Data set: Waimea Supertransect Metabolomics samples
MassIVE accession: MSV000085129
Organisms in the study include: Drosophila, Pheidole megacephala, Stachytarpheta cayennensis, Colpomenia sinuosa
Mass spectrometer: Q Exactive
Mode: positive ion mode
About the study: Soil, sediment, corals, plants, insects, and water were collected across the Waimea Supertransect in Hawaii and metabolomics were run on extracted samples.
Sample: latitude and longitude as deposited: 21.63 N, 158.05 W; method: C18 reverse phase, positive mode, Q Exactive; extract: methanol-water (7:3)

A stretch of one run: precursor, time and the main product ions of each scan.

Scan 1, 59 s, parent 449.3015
Very strong (50-100%): 85.0766,319.2268
Medium (5-20%): 131.0816
